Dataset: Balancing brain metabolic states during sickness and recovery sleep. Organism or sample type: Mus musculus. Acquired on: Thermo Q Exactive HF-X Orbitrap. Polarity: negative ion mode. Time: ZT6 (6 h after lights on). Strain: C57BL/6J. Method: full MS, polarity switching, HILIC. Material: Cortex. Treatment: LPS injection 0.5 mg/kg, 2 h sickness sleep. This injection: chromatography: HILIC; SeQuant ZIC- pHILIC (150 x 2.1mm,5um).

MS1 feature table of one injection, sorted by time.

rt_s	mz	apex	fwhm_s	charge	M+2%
765	121.0293	4.3e6	3	-	-
765	84.0090	1.7e6	26	1	-
765	89.0243	1.1e6	4	-	-
765	174.9709	4.2e5	11	-	-
766	101.0606	4.3e6	9	-	-
767	138.0194	3.9e6	6	-	-
767	143.1077	2.8e6	10	-	-
767	73.0294	2.0e6	12	-	-
768	237.9075	7.4e5	10	-	-
769	129.0920	2.5e6	10	-	-
769	156.9301	5.0e5	13	-	-
771	121.0294	4.2e6	19	-	-
772	214.9365	2.0e6	9	-	-
772	89.0243	1.0e6	8	-	-
773	101.0607	4.1e6	9	-	-
773	93.0345	3.9e6	12	-	-
773	84.0090	1.8e6	6	-	-
773	156.9498	4.6e5	40	-	-
774	112.0515	2.0e6	21	-	-
775	94.9902	4.4e6	4	-	-
777	138.0195	3.8e6	15	-	-
777	87.0451	3.3e6	9	-	-
777	288.9010	3.6e5	12	-	-
778	157.1232	4.4e6	17	-	-
778	101.0607	4.1e6	7	-	-
778	143.1076	3.3e6	7	-	-
778	96.9695	2.7e6	11	-	-
778	129.0920	2.5e6	6	-	-
778	134.0471	1.6e6	135	-	-
778	112.9371	1.0e6	12	-	-
778	116.9284	7.9e5	159	-	-
778	802.8045	3.4e5	31	-	-
778	710.8347	2.7e5	42	-	-
779	219.1753	3.4e6	6	-	-
782	84.0090	1.8e6	9	-	-
782	174.9751	1.3e6	8	-	-
782	129.0385	3.9e5	82	-	-
783	101.0607	4.1e6	6	-	-
784	96.9695	2.7e6	4	-	-
784	73.0294	1.9e6	27	-	-
784	174.9522	1.8e6	30	-	-
785	93.0345	3.9e6	7	-	-
785	174.9756	1.4e6	12	-	-
785	317.8738	1.3e6	9	-	-
785	156.9614	4.0e5	20	-	-
785	174.9427	3.1e5	3	-	-
785	158.4332	2.9e5	7	-	-
788	129.0920	2.5e6	13	-	-
788	151.0399	7.8e5	526	-	-
790	121.0293	4.3e6	19	-	-
790	96.9695	2.6e6	25	-	-
791	174.9384	1.4e6	12	-	-
792	174.9523	1.5e6	36	-	-
793	219.1752	3.3e6	26	-	-
793	87.0450	3.1e6	16	-	-
794	101.0607	4.3e6	21	-	-
794	93.0344	3.8e6	8	-	-
794	138.0195	3.7e6	15	-	-
794	143.1076	3.2e6	20	-	-
794	726.7945	2.4e6	130	-	-
794	902.7582	3.3e5	80	-	-
794	713.8391	3.0e5	11	-	-
794	350.8675	2.9e5	18	-	-
794	135.9449	2.7e5	69	-	-
796	174.9741	1.2e6	10	-	-
797	129.0920	2.4e6	11	-	-
797	174.9375	1.4e6	15	-	-
799	138.0196	3.3e6	6	-	-
799	166.9936	1.2e6	22	-	-
799	350.9090	5.5e5	57	-	-
800	115.0399	8.8e5	37	-	-
801	174.9693	3.3e5	17	-	-
802	157.1232	4.4e6	9	-	-
802	174.9751	1.2e6	9	-	-
802	350.9101	4.5e5	21	-	-
802	174.9632	4.5e5	15	-	-
802	174.9439	4.2e5	11	-	-
802	397.8399	3.2e5	10	-	-
805	94.9902	3.7e6	8	-	-
805	176.9606	2.4e6	11	-	-
805	84.0090	1.8e6	11	-	-
806	166.9935	1.2e6	8	1	-
806	174.9758	1.1e6	8	-	-
806	165.0191	3.0e5	4	-	-
808	171.1390	1.4e6	11	-	-
808	174.9379	1.3e6	11	-	-
809	863.8845	2.8e5	12	-	-
810	145.0981	6.9e5	11	-	-
810	775.9020	2.8e5	11	-	-
811	157.1232	4.3e6	6	-	-
811	129.0919	2.5e6	7	-	-
811	214.9365	1.6e6	8	-	-
811	89.0243	1.3e6	39	-	-
811	166.9935	1.3e6	4	-	-
812	94.9902	3.6e6	13	1	-
812	73.0294	1.9e6	10	-	-
812	112.0515	1.9e6	29	-	-
812	84.0090	1.7e6	8	-	-
812	174.9609	1.3e6	34	-	-
812	115.0399	8.7e5	12	-	-
